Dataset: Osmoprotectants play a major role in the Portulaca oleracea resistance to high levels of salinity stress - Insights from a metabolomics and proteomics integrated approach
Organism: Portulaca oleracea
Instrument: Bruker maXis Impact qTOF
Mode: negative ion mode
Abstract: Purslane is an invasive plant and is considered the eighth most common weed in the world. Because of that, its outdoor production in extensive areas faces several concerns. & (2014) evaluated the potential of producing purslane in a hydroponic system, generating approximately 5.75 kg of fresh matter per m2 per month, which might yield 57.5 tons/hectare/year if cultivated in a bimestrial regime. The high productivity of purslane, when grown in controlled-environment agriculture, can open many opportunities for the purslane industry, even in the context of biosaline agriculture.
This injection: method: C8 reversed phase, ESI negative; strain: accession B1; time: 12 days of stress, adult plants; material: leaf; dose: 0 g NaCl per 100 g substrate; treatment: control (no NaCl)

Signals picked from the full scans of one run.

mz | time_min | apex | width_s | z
521.2 | 8.91 | 1.1e3 | 3 | -
356.2 | 8.95 | 6.2e2 | 3 | -
291.1 | 8.97 | 9.7e2 | 2 | -
377.1 | 8.98 | 6.4e2 | 3 | -
373.2 | 9.05 | 6.6e2 | 4 | -
588.7 | 9.10 | 6.0e2 | 2 | -
354.2 | 9.16 | 8.0e3 | 4 | 1
373.1 | 9.17 | 3.5e3 | 4 | -
429.2 | 9.19 | 1.6e3 | 5 | -
577.2 | 9.45 | 1.1e3 | 4 | -
432.2 | 9.53 | 1.1e3 | 4 | -
431.2 | 9.56 | 4.9e3 | 4 | -
187.1 | 9.61 | 1.2e3 | 4 | -
340.2 | 9.72 | 6.7e2 | 4 | -
459.3 | 9.84 | 2.6e3 | 4 | 1
221.1 | 9.85 | 9.1e2 | 3 | -
340.2 | 9.89 | 1.1e3 | 4 | -
691.3 | 9.97 | 6.4e2 | 2 | -
339.2 | 9.99 | 1.9e3 | 6 | -
338.2 | 10.03 | 1.2e4 | 5 | -
406.2 | 10.03 | 8.2e2 | 4 | -
339.2 | 10.13 | 1.1e3 | 4 | -
561.2 | 10.30 | 4.4e3 | 4 | 1
235.9 | 10.49 | 6.2e2 | 4 | -
175.0 | 10.53 | 5.9e2 | 4 | -
486.3 | 10.54 | 5.4e3 | 1 | -
486.3 | 10.58 | 9.6e3 | 4 | 1
116.9 | 10.76 | 6.6e2 | 12 | -
175.0 | 10.79 | 7.6e2 | 10 | -
235.9 | 10.81 | 6.4e2 | 3 | -
235.9 | 10.92 | 5.9e2 | 4 | -
297.2 | 11.00 | 7.8e2 | 6 | -
575.2 | 11.00 | 1.3e3 | 4 | -
235.9 | 11.05 | 6.6e2 | 3 | -
441.3 | 11.17 | 1.3e3 | 5 | -
235.9 | 11.20 | 6.6e2 | 8 | -
393.2 | 11.27 | 9.8e2 | 5 | -
357.2 | 11.27 | 2.2e3 | 5 | -
315.2 | 11.27 | 7.9e2 | 6 | -
425.2 | 11.28 | 8.5e2 | 3 | -
325.2 | 11.31 | 6.9e2 | 8 | -
235.9 | 11.38 | 6.9e2 | 3 | -
338.2 | 11.47 | 3.1e3 | 5 | 1
235.9 | 11.57 | 7.0e2 | 11 | -
242.2 | 11.59 | 2.6e3 | 5 | -
190.9 | 11.75 | 5.4e2 | 4 | -
190.9 | 11.83 | 5.8e2 | 4 | -
235.9 | 11.98 | 8.3e2 | 43 | -
190.9 | 12.03 | 6.4e2 | 2 | -
175.0 | 12.05 | 5.4e2 | 3 | -
190.9 | 12.13 | 6.9e2 | 16 | -
311.2 | 12.18 | 8.3e2 | 2 | -
175.0 | 12.31 | 6.2e2 | 2 | -
146.9 | 12.33 | 5.5e2 | 2 | -
297.2 | 12.36 | 2.0e3 | 26 | -
441.3 | 12.38 | 1.2e3 | 4 | -
190.9 | 12.39 | 6.7e2 | 3 | -
190.9 | 12.52 | 8.3e2 | 6 | -
235.9 | 12.54 | 6.8e2 | 19 | -
175.0 | 12.60 | 6.9e2 | 5 | -
190.9 | 12.78 | 6.2e2 | 2 | -
326.2 | 12.83 | 5.7e2 | 4 | -
190.9 | 12.87 | 6.7e2 | 5 | -
144.9 | 12.94 | 8.2e2 | 9 | -
190.9 | 13.02 | 5.7e2 | 6 | -
297.2 | 13.22 | 6.1e2 | 5 | -
323.1 | 13.23 | 8.5e2 | 4 | -
277.1 | 13.24 | 6.1e3 | 5 | 1
165.0 | 13.24 | 5.2e2 | 3 | -
389.1 | 13.24 | 2.3e3 | 5 | -
421.1 | 13.25 | 1.2e3 | 3 | -
321.1 | 13.25 | 3.5e4 | 4 | 1
233.2 | 13.25 | 8.4e2 | 3 | -
117.9 | 13.26 | 7.0e2 | 3 | -
99.9 | 13.33 | 6.6e2 | 3 | -
190.9 | 13.45 | 7.4e2 | 5 | -
297.2 | 13.46 | 8.1e2 | 6 | -
309.2 | 13.59 | 1.0e3 | 20 | -
389.1 | 13.60 | 1.6e3 | 5 | -
277.1 | 13.60 | 1.3e3 | 6 | -
321.1 | 13.62 | 2.8e4 | 4 | 1
411.1 | 13.63 | 7.7e2 | 2 | -
313.2 | 13.73 | 7.1e2 | 2 | -
192.9 | 13.74 | 6.3e2 | 7 | -
297.2 | 13.75 | 8.0e2 | 14 | -
325.2 | 13.81 | 2.4e3 | 98 | -
312.2 | 13.89 | 3.3e3 | 27 | -
313.2 | 13.92 | 1.0e3 | 39 | -
311.2 | 13.94 | 2.0e4 | 27 | -
379.2 | 13.95 | 1.3e3 | 21 | -
90.9 | 13.97 | 6.8e2 | 4 | -
411.1 | 14.01 | 5.6e2 | 2 | -
192.9 | 14.04 | 7.4e2 | 16 | -
90.9 | 14.10 | 8.8e2 | 7 | -
114.9 | 14.12 | 6.7e2 | 7 | -
389.1 | 14.19 | 1.3e3 | 8 | -
462.1 | 14.20 | 8.2e2 | 6 | -
421.1 | 14.21 | 8.5e3 | 5 | 1
277.1 | 14.22 | 7.0e4 | 5 | 1
321.1 | 14.22 | 2.5e5 | 5 | 1
665.3 | 14.22 | 2.3e3 | 5 | 1
411.1 | 14.22 | 1.5e3 | 9 | -
461.1 | 14.23 | 1.6e3 | 9 | -
121.0 | 14.23 | 1.0e3 | 7 | -
427.1 | 14.26 | 7.2e2 | 7 | -
114.9 | 14.26 | 6.6e2 | 3 | -
132.9 | 14.28 | 6.0e2 | 4 | -
114.9 | 14.33 | 7.8e2 | 6 | -
118.9 | 14.43 | 7.1e2 | 9 | -
411.1 | 14.45 | 5.6e2 | 4 | -
216.9 | 14.45 | 6.1e2 | 3 | -
114.9 | 14.46 | 9.5e2 | 6 | -
326.2 | 14.46 | 6.1e2 | 4 | -
256.8 | 14.47 | 5.3e2 | 4 | -
146.9 | 14.48 | 7.0e2 | 8 | -
379.2 | 14.51 | 1.1e3 | 26 | -
313.2 | 14.52 | 8.2e2 | 8 | -
90.9 | 14.54 | 1.1e3 | 44 | -
146.9 | 14.59 | 9.1e2 | 9 | -
216.9 | 14.60 | 5.9e2 | 3 | -
313.2 | 14.64 | 7.3e2 | 3 | -
118.9 | 14.66 | 6.1e2 | 2 | -
359.1 | 14.67 | 6.8e2 | 5 | -
291.2 | 14.68 | 2.8e3 | 6 | 1
118.9 | 14.71 | 6.1e2 | 6 | -
353.2 | 14.73 | 7.1e2 | 8 | -
192.9 | 14.77 | 1.4e3 | 41 | -
256.8 | 14.78 | 6.9e2 | 4 | -
407.2 | 14.80 | 8.4e2 | 9 | -
353.2 | 14.88 | 5.0e2 | 2 | -
277.1 | 14.93 | 2.7e3 | 10 | -
216.9 | 14.93 | 7.6e2 | 16 | -
184.9 | 14.95 | 6.9e2 | 8 | -
306.2 | 14.98 | 4.4e3 | 6 | -
445.1 | 14.99 | 9.6e2 | 8 | -
373.2 | 15.00 | 4.9e3 | 7 | 1
307.2 | 15.00 | 7.2e2 | 5 | -
441.2 | 15.01 | 5.7e2 | 3 | -
305.2 | 15.01 | 3.4e4 | 6 | -
100.9 | 15.02 | 8.1e2 | 6 | -
407.2 | 15.06 | 5.8e2 | 5 | -
184.9 | 15.07 | 7.5e2 | 2 | -
216.9 | 15.18 | 6.4e2 | 4 | -
299.3 | 15.22 | 9.2e2 | 4 | -
319.2 | 15.23 | 2.2e3 | 7 | -
181.0 | 15.28 | 5.1e2 | 3 | -
117.9 | 15.32 | 2.4e3 | 52 | -
118.9 | 15.33 | 9.6e2 | 45 | -
116.9 | 15.34 | 2.0e4 | 95 | -
184.9 | 15.38 | 7.4e2 | 5 | -
312.8 | 15.39 | 5.1e2 | 2 | -
160.9 | 15.40 | 7.6e2 | 6 | -
97.9 | 15.40 | 6.3e2 | 3 | -
212.9 | 15.44 | 6.3e2 | 6 | -
100.9 | 15.49 | 1.5e3 | 22 | -
114.9 | 15.51 | 1.3e3 | 81 | -
265.1 | 15.54 | 5.6e2 | 6 | -
99.9 | 15.56 | 9.4e3 | 57 | -
312.8 | 15.56 | 7.3e2 | 5 | -
407.2 | 15.57 | 1.3e3 | 16 | -
379.2 | 15.58 | 6.6e2 | 3 | -
115.9 | 15.60 | 5.1e4 | 37 | -
181.0 | 15.61 | 8.8e2 | 12 | -
160.9 | 15.61 | 7.8e2 | 10 | -
121.0 | 15.61 | 5.6e2 | 4 | -
339.2 | 15.63 | 8.6e3 | 139 | -
113.9 | 15.63 | 1.8e3 | 59 | -
145.9 | 15.64 | 1.1e3 | 43 | -
200.9 | 15.64 | 9.2e2 | 27 | -
341.2 | 15.64 | 5.8e2 | 3 | -
434.3 | 15.64 | 6.6e2 | 2 | -
144.9 | 15.66 | 7.4e3 | 74 | -
379.2 | 15.70 | 7.6e2 | 6 | -
312.8 | 15.73 | 8.5e2 | 18 | -
121.0 | 15.74 | 7.7e2 | 5 | -
160.9 | 15.74 | 7.7e2 | 6 | -
340.2 | 15.75 | 1.7e3 | 129 | -
397.2 | 15.76 | 6.7e2 | 2 | -
434.3 | 15.78 | 6.2e2 | 3 | -
305.2 | 15.79 | 5.6e2 | 2 | -
455.2 | 15.79 | 9.0e2 | 4 | -
113.0 | 15.80 | 7.2e3 | 64 | -
132.9 | 15.80 | 2.9e3 | 61 | -
84.0 | 15.80 | 1.4e3 | 86 | -
103.0 | 15.81 | 5.4e2 | 2 | -
115.9 | 15.86 | 3.7e4 | 41 | -
434.3 | 15.89 | 5.3e2 | 2 | -
397.2 | 15.93 | 9.1e2 | 15 | -
379.2 | 15.93 | 7.5e2 | 3 | -
114.9 | 15.98 | 5.9e2 | 3 | -
89.0 | 15.98 | 2.9e3 | 86 | -
322.1 | 16.01 | 1.1e3 | 128 | -
434.3 | 16.06 | 8.5e2 | 4 | -
293.2 | 16.09 | 5.8e3 | 18 | 1
145.9 | 16.12 | 7.1e2 | 5 | -
121.0 | 16.15 | 8.9e2 | 19 | -
212.9 | 16.15 | 5.4e2 | 3 | -
421.2 | 16.15 | 2.2e3 | 17 | -
265.1 | 16.24 | 6.9e2 | 9 | -
103.0 | 16.26 | 6.4e2 | 4 | -
